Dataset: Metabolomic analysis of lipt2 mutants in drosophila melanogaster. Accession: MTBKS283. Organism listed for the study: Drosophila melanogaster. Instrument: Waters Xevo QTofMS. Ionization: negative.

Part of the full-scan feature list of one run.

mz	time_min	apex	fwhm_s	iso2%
91.003	5.84	6.1e0	5	-
70.949	5.84	5.1e0	4	-
114.055	5.85	3.0e0	9	-
128.013	5.87	1.0e1	8	-
310.979	5.90	2.0e0	8	-
105.021	5.92	3.0e0	5	-
72.948	5.92	2.0e0	6	-
87.044	5.94	5.1e0	10	-
89.020	5.95	7.1e0	10	-
74.939	5.95	2.0e0	4	-
299.001	5.97	7.1e0	7	-
244.961	5.97	4.6e0	9	-
143.023	5.97	4.5e0	6	-
155.077	5.99	3.0e0	8	-
115.041	6.01	5.1e0	4	-
142.017	6.02	1.1e1	6	-
242.963	6.04	7.8e0	4	-
155.067	6.04	7.1e0	6	-
61.017	6.04	4.1e0	4	-
184.965	6.05	4.1e0	8	-
128.955	6.09	6.1e0	6	-
118.915	6.09	3.0e0	7	-
101.019	6.11	3.0e0	8	-
70.947	6.15	3.0e0	6	-
102.952	6.15	3.0e0	7	-
284.988	6.17	6.1e0	8	-
201.024	6.17	5.1e0	9	-
85.030	6.17	3.1e0	7	-
60.018	6.19	9.1e0	17	-
143.073	6.19	8.2e0	7	-
179.047	6.22	4.1e0	6	-
270.968	6.22	3.0e0	10	-
219.012	6.23	4.1e0	4	-
158.989	6.25	6.1e0	4	-
191.085	6.25	4.8e0	7	-
60.014	6.26	9.1e0	5	-
240.972	6.29	1.5e1	15	-
87.046	6.29	6.1e0	6	-
143.071	6.31	7.4e0	5	-
128.964	6.33	1.5e1	3	-
105.021	6.36	5.1e0	4	-
205.030	6.38	3.0e0	7	-
114.055	6.39	4.1e0	6	-
192.957	6.39	4.1e0	9	-
155.068	6.39	4.1e0	7	-
115.004	6.39	4.1e0	5	-
89.023	6.40	1.0e1	9	-
209.015	6.41	3.0e0	6	-
142.112	6.41	3.0e0	4	-
188.972	6.43	1.4e1	8	-
142.018	6.46	1.2e1	6	-
87.043	6.46	6.1e0	5	-
70.944	6.48	4.1e0	6	-
244.962	6.52	7.1e0	7	-
91.002	6.52	5.1e0	5	-
125.039	6.53	6.1e0	6	-
114.050	6.53	4.1e0	8	-
102.958	6.55	7.1e0	14	-
242.968	6.57	8.1e0	8	-
129.006	6.59	3.0e0	3	-
158.986	6.61	7.1e0	4	-
143.028	6.62	1.3e1	4	-
99.047	6.62	3.0e0	5	-
262.972	6.64	2.0e0	4	-
158.992	6.67	7.1e0	13	-
187.060	6.67	3.0e0	8	-
60.017	6.71	8.7e0	15	-
187.006	6.71	2.0e0	6	-
298.997	6.72	6.1e0	7	-
201.025	6.73	5.1e0	7	-
104.955	6.73	5.0e0	6	-
188.968	6.74	1.0e1	3	-
91.006	6.74	5.1e0	6	-
70.947	6.74	5.1e0	4	-
89.025	6.75	7.1e0	8	-
191.019	6.76	1.3e1	5	-
129.095	6.76	9.1e0	5	-
270.970	6.76	3.0e0	6	-
91.000	6.78	5.1e0	6	-
201.029	6.79	9.1e0	6	-
128.962	6.79	9.1e0	6	-
99.046	6.79	4.1e0	3	-
96.963	6.80	7.1e0	7	-
242.970	6.83	6.9e0	4	-
299.012	6.86	6.1e0	4	-
157.998	6.88	4.1e0	8	-
173.083	6.89	1.0e1	5	-
158.989	6.89	8.1e0	2	-
161.080	6.92	3.0e0	6	-
73.030	6.92	2.0e0	7	-
188.973	6.95	1.3e1	5	-
201.027	6.96	7.1e0	6	-
240.967	6.99	1.5e1	8	-
105.021	7.00	4.1e0	8	-
103.043	7.00	4.1e0	6	-
188.969	7.04	1.4e1	3	-
192.976	7.04	5.1e0	5	-
426.024	7.06	9.1e0	6	-
172.831	7.07	4.1e0	7	-
70.944	7.07	3.0e0	7	-
218.006	7.09	1.2e1	11	-
270.979	7.09	3.0e0	4	-
128.959	7.10	1.5e1	4	-
89.029	7.10	7.1e0	16	-
125.034	7.13	3.0e0	4	-
60.018	7.14	7.1e0	5	-
192.060	7.16	4.1e0	4	-
91.004	7.17	4.1e0	7	-
314.974	7.18	3.0e0	5	-
170.078	7.18	2.0e0	8	-
114.055	7.23	4.1e0	8	-
87.043	7.24	3.0e0	6	-
128.961	7.25	9.1e0	5	-
192.958	7.25	3.0e0	5	-
154.089	7.27	1.2e1	4	-
191.023	7.27	6.1e0	4	-
116.975	7.27	4.1e0	6	-
148.062	7.27	3.0e0	10	-
144.969	7.28	4.1e0	5	-
143.023	7.30	5.1e0	4	-
87.045	7.35	4.1e0	7	-
188.973	7.36	1.1e1	9	-
154.087	7.36	8.1e0	8	-
223.020	7.37	1.0e1	6	-
299.012	7.38	1.0e1	8	-
60.016	7.38	8.7e0	3	-
175.100	7.38	7.1e0	4	-
89.024	7.38	6.1e0	4	-
101.058	7.38	4.1e0	4	-
111.082	7.41	1.4e1	13	-
240.976	7.42	1.5e1	16	-
218.010	7.42	1.1e1	9	-
242.967	7.44	1.3e1	13	-
157.989	7.45	5.1e0	6	-
104.957	7.45	3.0e0	5	-
60.018	7.48	1.4e1	8	-
96.964	7.49	9.1e0	7	-
481.088	7.51	6.1e0	4	-
188.970	7.53	9.1e0	5	-
128.006	7.53	5.1e0	8	-
179.056	7.53	4.1e0	4	-
158.992	7.56	5.1e0	4	-
426.013	7.57	4.1e0	6	-
111.078	7.59	1.0e1	4	-
482.963	7.60	5.1e0	5	-
89.023	7.65	6.0e0	3	-
118.921	7.65	3.0e0	9	-
223.027	7.67	6.6e0	6	-
111.081	7.70	1.6e1	8	-
239.003	7.71	3.0e0	4	-
143.031	7.74	7.1e0	6	-
128.960	7.77	1.0e1	13	-
284.994	7.77	7.1e0	6	-
105.021	7.79	3.0e0	3	-
87.041	7.80	8.1e0	4	-
70.950	7.80	3.0e0	4	-
91.004	7.83	5.1e0	8	-
102.953	7.83	4.1e0	5	-
128.956	7.85	1.1e1	4	-
60.015	7.85	8.1e0	10	-
280.135	7.85	6.1e0	9	-
89.026	7.86	1.2e1	5	-
157.082	7.87	5.1e0	10	-
129.093	7.87	4.1e0	8	-
169.046	7.90	2.0e0	8	-
70.945	7.91	3.0e0	5	-
146.961	7.91	2.0e0	6	-
102.953	7.93	7.2e0	6	-
129.056	7.97	1.3e1	5	-
299.006	7.97	9.1e0	8	-
169.046	7.97	2.0e0	8	-
60.020	7.98	9.1e0	6	-
102.959	7.98	4.8e0	9	-
120.039	7.98	4.1e0	5	-
144.970	8.02	4.9e0	6	-
102.955	8.02	4.1e0	11	-
482.963	8.04	9.7e0	6	-
111.078	8.05	8.2e0	7	-
73.030	8.05	3.0e0	4	-
89.026	8.06	1.0e1	6	-
192.958	8.06	4.1e0	7	-
144.067	8.07	1.1e1	7	-
218.006	8.07	9.1e0	13	-
242.976	8.07	7.7e0	8	-
61.018	8.07	4.1e0	4	-
314.976	8.07	3.0e0	6	-
220.989	8.08	4.1e0	4	-
87.042	8.08	3.0e0	8	-
547.961	8.09	5.1e0	6	-
99.045	8.09	4.1e0	6	-
182.982	8.11	4.1e0	6	-
70.949	8.11	3.0e0	5	-
103.043	8.12	2.0e0	6	-
85.032	8.13	2.0e0	4	-
223.021	8.15	5.1e0	8	-
284.995	8.15	4.1e0	8	-
89.026	8.20	6.9e0	9	-
96.970	8.21	4.1e0	5	-
299.010	8.22	8.1e0	6	-
223.017	8.22	8.1e0	10	-
